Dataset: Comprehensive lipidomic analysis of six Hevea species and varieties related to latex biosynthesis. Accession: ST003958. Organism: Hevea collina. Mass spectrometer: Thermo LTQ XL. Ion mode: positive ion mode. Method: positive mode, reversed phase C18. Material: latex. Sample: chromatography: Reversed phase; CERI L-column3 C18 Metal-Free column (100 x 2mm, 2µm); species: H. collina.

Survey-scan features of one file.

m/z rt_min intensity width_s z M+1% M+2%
980.7 25.20 2.9e5 16 - - -
933.7 25.20 1.8e5 16 1 64 -
963.7 25.32 3.1e7 17 1 0 12
964.7 25.32 2.1e7 15 1 18 9
985.7 25.32 2.8e6 18 1 69 20
655.5 25.32 9.4e5 18 1 52 13
1070.7 25.32 1.1e5 18 1 57 -
964.5 25.32 1.1e5 14 - - -
964.4 25.32 1.0e5 14 - - -
963.5 25.32 9.6e4 14 1 94 -
1007.8 25.32 9.1e4 18 1 52 -
963.4 25.32 7.8e4 15 - - -
963.4 25.32 7.2e4 18 - - -
980.6 25.32 6.4e4 11 - - -
963.2 25.32 5.4e4 15 - - -
963.3 25.32 5.4e4 15 - - -
963.3 25.32 5.0e4 15 - - -
963.2 25.32 4.8e4 15 - - -
980.6 25.32 4.4e4 21 - - -
963.1 25.32 3.6e4 15 - - -
963.7 25.38 3.3e7 14 1 0 12
980.8 25.38 1.1e7 14 1 67 24
1008.8 25.38 8.8e6 14 1 68 24
1001.7 25.38 1.6e6 18 1 60 29
291.2 25.38 1.0e6 18 1 19 -
964.6 25.38 1.6e5 11 - - -
964.6 25.38 1.5e5 18 - - -
1036.8 25.38 1.2e5 18 1 63 -
240.9 25.38 1.0e5 14 - - -
964.5 25.38 9.8e4 18 - - -
964.4 25.38 9.0e4 18 - - -
964.9 25.38 8.7e4 14 - - -
1129.9 25.38 8.5e4 29 - - -
1043.7 25.38 8.0e4 18 - - -
241.2 25.38 6.7e4 14 - - -
963.3 25.38 6.5e4 15 - - -
1106.7 25.38 6.3e4 21 - - -
1146.6 25.38 3.9e4 29 - - -
977.7 25.44 1.7e6 13 1 67 26
692.6 25.44 1.9e5 13 1 57 -
666.6 25.44 8.5e4 13 - - -
415.3 25.44 6.0e4 21 - - -
921.7 25.49 2.2e5 21 - - -
720.6 25.49 1.2e5 13 1 36 -
675.6 25.49 8.3e4 13 - - -
938.7 25.49 6.6e4 29 1 81 -
649.5 25.49 3.3e4 13 - - -
1022.8 25.55 3.3e6 14 1 69 25
999.7 25.55 1.3e6 18 1 68 -
994.8 25.55 1.2e6 18 1 68 25
1015.7 25.55 7.5e5 18 1 69 26
1080.8 25.55 1.4e5 14 1 51 -
669.5 25.55 1.3e5 18 - - -
977.9 25.55 1.1e5 11 - - -
1202.3 25.55 9.1e4 11 1 119 -
1066.8 25.55 6.8e4 44 1 76 -
1084.7 25.55 4.7e4 14 - - -
244.4 25.55 4.6e4 11 - - -
977.7 25.61 1.1e7 14 1 39 -
909.7 25.61 1.0e5 18 1 79 -
1021.8 25.61 5.8e4 28 - - -
1053.8 25.61 3.2e4 19 - - -
977.7 25.67 6.5e6 11 1 68 -
935.7 25.74 1.2e6 19 1 64 22
952.8 25.74 3.3e5 23 1 74 28
957.7 25.74 1.3e5 15 1 65 25
627.5 25.74 3.5e4 23 - - -
1303.3 25.74 1.6e4 23 - - -
1036.8 25.80 1.2e6 15 1 70 28
1013.7 25.80 4.5e5 15 1 67 -
1029.7 25.80 3.0e5 19 1 85 -
973.7 25.80 8.7e4 15 1 68 -
1094.9 25.80 5.4e4 19 1 82 -
1035.8 25.80 3.8e4 23 - - -
734.6 25.80 3.2e4 15 - - -
429.3 25.80 2.0e4 15 - - -
992.8 25.86 2.6e6 11 1 50 -
923.7 25.86 4.0e4 33 - - -
991.8 25.92 1.7e6 15 - - -
1058.7 25.92 3.6e4 15 1 53 -
1050.8 25.99 4.3e5 15 1 74 25
1027.8 25.99 1.8e5 15 1 74 -
1043.7 25.99 1.5e5 15 1 69 -
1005.8 26.05 1.6e6 15 1 87 -
949.7 26.05 4.6e5 19 - - -
1277.4 26.05 1.0e5 12 1 101 -
1276.4 26.05 7.5e4 12 - - -
881.7 26.05 4.3e4 19 1 58 -
680.6 26.05 4.0e4 19 1 42 -
894.8 26.05 2.1e4 19 - - -
663.6 26.05 1.9e4 15 - - -
927.8 26.05 1.6e4 15 - - -
1108.9 26.05 1.4e4 15 - - -
945.7 26.11 4.1e4 19 - - -
1267.4 26.11 1.2e4 23 - - -
950.8 26.18 1.1e6 12 - - -
907.7 26.18 3.0e5 15 1 63 20
953.8 26.18 1.1e5 19 - - -
924.8 26.18 1.0e5 15 - - -
1053.8 26.18 3.7e4 19 - - -
994.8 26.24 9.2e5 15 1 67 24
966.8 26.24 7.4e5 15 1 66 26
971.7 26.24 2.7e5 15 1 63 23
987.7 26.24 1.9e5 15 1 55 -
641.5 26.24 4.2e4 15 - - -
205.2 26.24 3.3e4 23 - - -
1062.7 26.24 2.9e4 11 1 69 -
1046.7 26.24 1.6e4 27 - - -
975.3 26.24 9.0e3 47 - - -
937.7 26.30 2.3e6 11 1 37 22
683.6 26.30 1.4e6 19 1 45 9
694.6 26.30 7.5e5 15 1 51 14
954.8 26.30 7.0e5 15 1 61 -
700.6 26.30 5.4e5 19 - - -
413.3 26.30 5.1e5 23 1 28 4
722.6 26.30 5.0e5 19 1 50 -
728.7 26.30 4.1e5 23 1 50 8
677.6 26.30 3.4e5 19 1 48 -
911.7 26.30 3.2e5 15 1 65 17
417.3 26.30 2.0e5 15 1 26 -
705.6 26.30 1.6e5 23 1 46 -
457.4 26.30 1.3e5 15 - - -
699.6 26.30 1.1e5 15 1 37 -
291.2 26.30 9.2e4 23 - - -
203.1 26.30 7.1e4 19 - - -
485.4 26.30 6.9e4 15 - - -
629.5 26.30 6.7e4 15 - - -
431.3 26.30 5.7e4 23 1 26 -
471.4 26.30 5.7e4 27 - - -
702.6 26.30 5.7e4 19 1 20 -
715.5 26.30 5.1e4 15 - - -
721.6 26.30 4.6e4 23 1 51 -
929.8 26.30 4.3e4 11 1 63 -
933.7 26.30 4.1e4 11 - - -
247.2 26.30 2.9e4 11 - - -
553.5 26.30 2.9e4 11 - - -
720.6 26.30 2.7e4 15 - - -
595.5 26.30 2.6e4 15 - - -
621.5 26.30 2.2e4 23 - - -
750.6 26.30 2.1e4 15 - - -
656.5 26.30 2.0e4 15 - - -
1012.8 26.30 1.8e4 47 - - -
443.4 26.30 1.5e4 27 - - -
219.2 26.30 1.5e4 23 - - -
539.5 26.30 1.2e4 15 - - -
982.8 26.37 9.8e5 19 1 64 22
959.7 26.37 3.2e5 19 1 69 19
975.7 26.37 2.2e5 19 1 61 -
921.7 26.37 5.7e4 19 1 67 -
1040.8 26.37 4.7e4 15 - - -
1060.7 26.37 8.7e3 16 - - -
963.8 26.43 6.7e5 12 - - -
985.7 26.43 7.4e4 16 1 59 -
1001.7 26.43 5.5e4 16 1 59 -
1019.8 26.43 4.0e4 19 1 82 -
925.7 26.50 1.2e5 20 - - -
1350.4 26.50 6.6e4 16 1 131 -
974.7 26.50 4.7e4 19 - - -
895.7 26.50 3.0e4 27 - - -
599.5 26.50 2.9e4 16 - - -
1355.4 26.50 2.3e4 12 - - -
870.8 26.50 2.1e4 20 1 61 -
371.1 26.50 1.1e4 82 - - -
951.8 26.56 6.7e5 20 1 67 23
896.8 26.56 1.6e5 16 1 64 20
997.8 26.56 1.3e5 24 1 34 -
924.8 26.56 9.0e4 16 1 58 -
990.7 26.56 3.0e4 24 - - -
971.8 26.56 2.8e4 16 - - -
857.7 26.56 1.3e4 16 - - -
902.7 26.56 1.1e4 16 - - -
943.7 26.56 7.5e3 16 - - -
708.6 26.63 2.6e5 12 1 51 11
736.7 26.63 2.5e5 16 1 54 15
431.4 26.63 2.0e5 16 1 33 -
883.7 26.63 1.2e5 20 1 62 -
691.6 26.63 1.1e5 16 1 62 -
685.6 26.63 3.6e4 32 - - -
567.5 26.63 1.6e4 35 - - -
905.7 26.63 1.5e4 16 - - -
1011.4 26.63 1.1e4 24 - - -
909.8 26.70 6.2e5 16 1 63 -
954.8 26.70 4.1e5 24 - - -
926.8 26.70 2.4e5 20 1 67 -
931.7 26.70 9.3e4 16 1 61 -
947.7 26.70 5.9e4 16 1 67 -
768.7 26.70 8.9e3 20 - - -
497.2 26.76 1.1e4 28 - - -
1425.4 26.83 7.9e4 16 1 111 -
1122.7 26.83 7.2e4 16 1 54 -
1424.4 26.83 5.4e4 16 - - -
922.8 26.83 1.4e4 24 - - -
939.8 26.90 1.2e6 12 1 79 26
965.8 26.90 2.1e5 28 - - -
923.8 26.90 1.1e5 16 - - -
1010.8 26.90 1.0e5 20 1 78 -
1077.6 26.90 7.4e4 20 1 79 -
1094.7 26.90 6.4e4 20 1 64 -
1415.4 26.90 2.0e4 16 - - -
1417.4 26.90 1.9e4 12 - - -
1004.7 26.90 1.5e4 20 - - -
1115.6 26.90 1.2e4 20 - - -
820.7 26.90 1.1e4 32 - - -
956.8 26.97 5.2e5 16 1 63 19
985.8 26.97 5.2e5 16 1 36 8
961.7 26.97 1.6e5 16 1 71 -
977.7 26.97 1.1e5 16 - - -
873.8 26.97 5.4e4 20 - - -
935.8 26.97 4.7e4 16 1 54 -
979.7 26.97 3.2e4 16 - - -
655.5 26.97 2.1e4 28 - - -
632.5 26.97 1.5e4 20 - - -
972.8 26.97 1.3e4 44 - - -
1028.8 26.97 1.2e4 20 - - -
1003.7 26.97 1.2e4 40 - - -
575.5 26.97 8.9e3 32 - - -
939.8 27.03 8.2e5 12 - - -
750.7 27.03 3.0e5 16 1 54 14
898.8 27.03 2.6e5 20 1 62 27
723.6 27.03 2.2e5 16 1 26 -
705.6 27.03 1.4e5 16 1 52 13
445.4 27.03 5.9e4 20 - - -
969.8 27.03 5.2e4 44 1 93 -
485.4 27.03 5.0e4 12 1 36 -
513.4 27.03 4.1e4 12 - - -
1091.7 27.03 3.7e4 24 1 95 -
499.4 27.03 3.5e4 20 - - -
601.5 27.03 3.3e4 16 1 32 -
727.6 27.03 3.3e4 12 - - -
743.6 27.03 2.3e4 12 - - -
599.5 27.03 2.2e4 24 - - -
744.6 27.03 1.9e4 16 1 66 -
293.3 27.03 1.9e4 16 - - -
904.7 27.03 1.5e4 12 - - -
945.7 27.03 1.4e4 20 1 93 -
1136.7 27.03 1.4e4 24 - - -
782.7 27.03 1.0e4 32 - - -
846.8 27.03 8.7e3 24 - - -
953.8 27.10 6.1e5 16 1 63 -
998.8 27.10 1.6e5 20 1 71 22
923.8 27.10 1.3e5 20 - - -
979.8 27.10 5.9e4 16 1 80 -
975.8 27.10 3.5e4 16 1 83 -
395.4 27.10 2.0e4 32 - - -
1024.9 27.10 1.6e4 36 1 70 -
885.8 27.16 1.2e5 16 1 59 -
985.8 27.16 8.2e4 32 - - -
1499.4 27.16 7.2e4 12 1 116 -
949.7 27.16 5.9e4 16 1 61 -
1498.4 27.16 4.9e4 12 - - -
1489.5 27.16 3.2e4 12 1 90 -
1488.5 27.16 1.6e4 16 - - -
907.7 27.16 1.4e4 20 - - -
911.8 27.23 6.1e5 20 1 66 21
956.8 27.23 4.0e5 16 1 67 -
928.8 27.23 2.2e5 32 1 64 -
866.7 27.23 9.0e4 12 1 75 -
933.8 27.23 6.9e4 16 1 61 -
937.8 27.23 5.7e4 16 1 60 -
949.7 27.23 4.4e4 20 1 17 -
894.8 27.23 4.2e4 20 - - -
729.7 27.23 3.4e4 40 - - -
1014.9 27.23 2.2e4 36 1 60 -
993.8 27.23 2.1e4 16 - - -
982.8 27.23 2.1e4 12 - - -
1366.4 27.23 1.7e4 16 - - -
703.6 27.23 1.5e4 24 - - -
764.7 27.30 6.3e4 16 1 70 -
737.7 27.30 4.5e4 20 - - -
459.4 27.30 4.1e4 16 - - -
796.7 27.30 2.7e4 20 1 70 -
685.6 27.30 1.9e4 28 - - -
922.8 27.30 1.7e4 16 - - -
523.5 27.30 1.1e4 52 - - -
409.4 27.30 8.2e3 20 - - -
822.8 27.37 1.9e4 28 1 61 -
967.8 27.43 1.6e5 32 1 62 -
705.6 27.43 8.8e4 20 1 51 -
874.8 27.43 7.3e4 20 1 56 -
1012.9 27.43 6.2e4 28 1 74 -
1572.4 27.43 3.6e4 12 1 149 -
903.8 27.43 3.0e4 20 - - -
1563.5 27.43 2.2e4 20 1 130 -
1440.4 27.43 2.2e4 24 1 78 -
309.2 27.43 2.1e4 20 - - -
848.8 27.43 1.7e4 20 1 76 -
1566.5 27.43 1.6e4 16 - - -
1438.5 27.43 1.6e4 24 1 84 -
989.8 27.43 9.3e3 20 - - -
900.8 27.50 2.6e5 16 1 60 -
397.4 27.50 2.1e5 20 1 30 -
925.8 27.50 9.8e4 28 - - -
810.8 27.50 2.5e4 24 1 62 -
603.5 27.50 2.1e4 36 - - -
905.8 27.50 2.0e4 36 - - -
921.7 27.50 1.5e4 24 - - -
981.8 27.57 5.6e4 12 1 75 -
970.8 27.57 5.1e4 24 1 64 -
943.8 27.57 2.4e4 52 1 63 -
836.8 27.57 1.1e4 32 1 57 -
913.8 27.63 3.6e5 16 1 62 22
958.8 27.63 1.8e5 16 1 72 27
930.8 27.63 1.3e5 24 1 70 25
719.6 27.63 6.1e4 16 1 42 17
935.8 27.63 3.6e4 24 - - -
951.7 27.63 2.9e4 24 - - -
1027.9 27.63 1.1e4 36 - - -
894.8 27.70 2.2e5 28 1 65 22
940.8 27.70 3.8e4 16 - - -
1303.0 27.70 3.6e4 12 - - -
1515.5 27.70 2.4e4 16 1 64 -
1513.5 27.70 1.8e4 16 - - -
605.5 27.70 1.1e4 48 1 48 -
1331.0 27.70 8.0e3 16 - - -
922.8 27.77 1.0e5 16 1 73 -
927.8 27.77 6.6e4 16 - - -
824.8 27.77 4.3e4 20 1 63 17
551.5 27.77 2.3e4 20 1 35 -
972.9 27.77 1.3e4 40 - - -
431.3 27.77 8.2e3 36 - - -
359.0 27.77 7.9e3 120 - - -
281.1 27.77 7.5e3 44 - - -
683.6 27.84 1.4e5 16 - - -
876.8 27.84 5.1e4 16 1 63 18
850.8 27.84 3.6e4 20 1 55 -
1587.5 27.84 1.8e4 16 1 128 -
995.8 27.84 1.8e4 24 1 69 -
685.6 27.84 1.4e4 16 - - -
577.5 27.84 1.3e4 28 - - -
371.1 27.84 1.3e4 73 - - -
1591.5 27.84 1.1e4 16 - - -
223.1 27.84 7.8e3 97 - - -
902.8 27.90 1.5e5 20 1 62 -
700.6 27.90 5.6e4 85 - - -
1160.0 27.90 2.2e4 12 1 83 -
953.8 27.90 9.3e3 24 - - -
838.8 27.97 2.3e4 24 1 41 -
1079.3 27.97 1.6e4 165 - - -
941.8 28.04 3.0e4 16 - - -
986.9 28.04 1.8e4 16 - - -
685.6 28.04 1.4e4 52 - - -
716.2 28.04 1.1e4 226 - - -
866.8 28.04 8.7e3 28 - - -
916.8 28.11 1.1e4 16 - - -
922.8 28.17 1.2e5 12 1 65 23
950.8 28.17 5.6e4 16 - - -
904.8 28.24 5.2e4 16 1 71 -
878.8 28.24 5.1e4 16 1 59 -
852.8 28.24 3.3e4 20 1 60 25
932.9 28.24 2.3e4 16 1 62 25
975.3 28.24 1.0e4 218 - - -
203.1 28.24 7.9e3 32 - - -
1228.1 28.31 3.2e4 16 - - -
807.2 28.31 2.3e4 296 - - -
497.2 28.31 1.1e4 101 - - -
299.1 28.31 7.5e3 225 - - -
1229.1 28.44 4.6e4 16 1 92 -
1003.3 28.44 3.5e4 121 - - -
697.2 28.44 1.7e4 214 - - -
950.8 28.51 1.3e5 16 1 78 24
978.9 28.51 6.0e4 12 1 72 -
976.8 28.51 3.9e4 16 - - -
976.3 28.51 8.4e3 218 - - -
281.1 28.51 7.7e3 28 - - -
906.8 28.57 2.7e4 24 1 64 -
881.8 28.57 1.3e4 20 - - -
934.9 28.57 1.3e4 32 - - -
715.2 28.64 2.5e4 262 - - -
1295.1 28.71 4.5e4 12 1 102 -
1004.3 28.71 2.9e4 205 - - -
1325.2 28.77 1.6e4 16 - - -
808.2 28.77 1.4e4 262 - - -
1259.6 28.77 1.4e4 203 1 48 -
1260.9 28.77 8.1e3 16 - - -
1004.9 28.84 1.2e5 16 1 77 -
791.2 28.84 3.8e4 281 - - -
1299.2 28.84 2.6e4 16 - - -
980.9 28.84 1.7e4 32 - - -
908.9 28.91 1.8e4 36 1 65 -
762.3 28.91 1.3e4 153 - - -
1236.4 28.91 1.1e4 16 - - -
1334.4 28.91 9.0e3 16 - - -
1272.9 28.91 7.9e3 16 - - -
1309.9 28.98 1.7e4 24 - - -
1371.4 28.98 1.5e4 20 - - -
1258.6 28.98 1.4e4 219 - - -
1471.9 28.98 1.3e4 36 - - -
922.9 28.98 1.2e4 28 - - -
595.2 28.98 1.1e4 268 - - -
1446.4 29.04 3.2e4 24 1 56 -
1347.4 29.04 1.8e4 16 - - -
1363.2 29.11 3.5e4 16 1 110 -
1483.4 29.11 2.5e4 12 - - -
1445.9 29.11 2.0e4 16 - - -
1383.9 29.11 2.0e4 20 - - -
1384.4 29.11 1.3e4 16 1 101 -
1385.9 29.11 1.2e4 16 - - -
503.1 29.11 7.5e3 72 - - -
1032.9 29.18 9.1e4 20 1 78 -
1003.3 29.18 3.6e4 64 - - -
